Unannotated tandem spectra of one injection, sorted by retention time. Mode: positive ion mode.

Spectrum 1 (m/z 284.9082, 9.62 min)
ms2:
  261.896: 100
  215.895: 64
  243.886: 55
  279.902: 52
  228.122: 43
  202.866: 39
  253.905: 33
  230.864: 31
  233.901: 27
  226.108: 25

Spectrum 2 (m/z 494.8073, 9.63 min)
ms2:
  363.790: 100
  274.805: 50
  318.785: 41
  489.802: 31
  487.812: 29
  439.848: 24
  190.994: 24
  261.803: 23
  455.102: 23
  289.197: 22

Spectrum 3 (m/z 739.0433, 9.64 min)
ms2:
  739.041: 100
  173.154: 82
  117.092: 35
  118.093: 27
  554.882: 26
  728.552: 26
  737.042: 25
  281.103: 23
  735.452: 22
  187.988: 21

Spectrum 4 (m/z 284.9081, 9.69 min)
ms2:
  261.892: 100
  228.123: 63
  215.890: 58
  220.867: 50
  243.880: 29
  279.905: 28
  263.886: 27
  238.877: 26
  256.911: 25
  245.894: 24

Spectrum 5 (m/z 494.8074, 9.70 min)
ms2:
  318.786: 100
  247.049: 70
  489.803: 61
  363.783: 58
  228.121: 52
  262.805: 46
  202.001: 45
  381.811: 43
  265.201: 42
  493.294: 41

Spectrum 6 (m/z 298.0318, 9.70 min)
ms2:
  298.035: 100
  280.070: 75
  232.054: 48
  262.065: 41
  272.982: 41
  273.972: 37
  187.970: 33
  282.064: 30
  242.040: 30
  256.269: 23

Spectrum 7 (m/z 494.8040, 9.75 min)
ms2:
  471.796: 100
  489.808: 44
  318.793: 29
  487.808: 27
  363.790: 21
  461.768: 18
  407.958: 17
  116.116: 16
  307.816: 15
  354.812: 14

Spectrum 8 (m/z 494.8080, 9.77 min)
ms2:
  489.804: 100
  318.783: 94
  182.082: 86
  226.104: 76
  381.798: 72
  475.336: 68
  389.796: 65
  201.811: 63
  251.070: 62
  199.993: 61

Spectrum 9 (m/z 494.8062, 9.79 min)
ms2:
  318.790: 100
  489.796: 95
  381.803: 62
  453.785: 55
  218.867: 42
  376.964: 37
  419.072: 37
  471.797: 37
  115.967: 34
  408.791: 34

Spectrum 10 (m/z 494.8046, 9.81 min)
ms2:
  318.787: 100
  316.803: 68
  408.800: 60
  111.085: 55
  334.806: 53
  489.755: 53
  307.800: 50
  191.034: 48
  444.819: 47
  441.214: 46

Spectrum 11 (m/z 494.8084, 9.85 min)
ms2:
  489.808: 100
  309.821: 59
  471.802: 48
  316.795: 43
  487.811: 41
  381.802: 36
  490.796: 31
  303.786: 30
  218.870: 29
  91.123: 29

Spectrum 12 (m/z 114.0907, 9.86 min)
ms2:
  114.091: 100
  75.944: 23

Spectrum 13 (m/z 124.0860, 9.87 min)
ms2:
  124.087: 100
  112.014: 1

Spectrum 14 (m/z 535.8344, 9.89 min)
ms2:
  489.803: 100
  490.804: 53
  408.783: 49
  363.794: 45
  318.793: 42
  453.787: 42
  381.796: 42
  274.800: 31
  471.807: 31
  273.788: 31

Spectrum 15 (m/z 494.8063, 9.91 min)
ms2:
  471.796: 100
  489.812: 79
  487.816: 61
  185.132: 60
  217.808: 60
  397.789: 56
  381.815: 53
  256.810: 53
  426.799: 52
  336.793: 51

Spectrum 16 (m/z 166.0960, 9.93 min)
ms2:
  166.100: 100
  124.088: 63
  125.071: 13
  148.090: 12

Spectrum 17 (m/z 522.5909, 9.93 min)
ms2:
  522.596: 100
  298.347: 4
  270.313: 3
  474.822: 3
  80.953: 3
  218.935: 2
  399.173: 2
  482.706: 2
  213.095: 2
  348.776: 2

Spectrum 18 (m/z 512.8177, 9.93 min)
ms2:
  242.856: 100
  471.800: 71
  254.092: 69
  478.685: 68
  364.797: 68
  232.101: 67
  250.976: 67
  190.903: 66
  198.913: 65
  218.918: 62

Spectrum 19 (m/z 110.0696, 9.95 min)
ms2:
  110.071: 100
  98.515: 8
  108.517: 7
  99.946: 5

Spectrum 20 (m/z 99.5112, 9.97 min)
ms2:
  97.010: 100
  88.004: 90
  98.009: 35
  89.002: 28
  92.950: 8

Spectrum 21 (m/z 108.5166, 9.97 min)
ms2:
  98.014: 100
  89.008: 52
  87.002: 18
  100.013: 13
  96.009: 13
  106.131: 9
  99.061: 7

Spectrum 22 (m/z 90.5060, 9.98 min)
ms2:
  88.004: 100
  79.000: 33
  87.004: 29
  78.001: 19
  83.999: 16

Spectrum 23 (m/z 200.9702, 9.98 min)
ms2:
  200.973: 100
  177.978: 45
  159.968: 45
  115.982: 36
  178.954: 32
  138.973: 32
  158.966: 26
  132.963: 24
  146.962: 20
  155.974: 20

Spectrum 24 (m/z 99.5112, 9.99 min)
ms2:
  87.003: 100
  88.005: 46
  97.009: 42
  89.003: 32
  96.009: 28
  77.997: 24
  78.999: 21
  98.007: 19
  74.935: 10
  82.998: 9

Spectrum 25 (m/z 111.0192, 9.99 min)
ms2:
  111.020: 100
  99.013: 39
  87.004: 29
  97.010: 24
  100.014: 19
  96.010: 15
  98.009: 15
  88.003: 14
  90.008: 14
  100.957: 5

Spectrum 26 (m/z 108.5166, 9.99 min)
ms2:
  87.004: 100
  99.948: 32
  89.006: 19
  77.996: 19
  86.010: 16
  98.019: 16
  89.940: 13
  90.904: 9
  98.904: 7
  87.080: 6

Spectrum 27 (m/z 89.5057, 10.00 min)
ms2:
  87.004: 100
  77.999: 21
  78.997: 10
  83.997: 7
  82.996: 6
  86.935: 4

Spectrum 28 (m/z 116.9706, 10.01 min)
ms2:
  108.959: 100
  113.968: 78
  95.952: 52

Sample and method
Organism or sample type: Homo sapiens
MS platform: maXis
Preparation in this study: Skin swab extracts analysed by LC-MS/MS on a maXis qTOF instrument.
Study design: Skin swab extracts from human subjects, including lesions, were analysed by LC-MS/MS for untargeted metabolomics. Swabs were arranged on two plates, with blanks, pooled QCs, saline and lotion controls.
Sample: material: skin swab extract
Title: skin swabs
Keywords: skin swabs, lesions
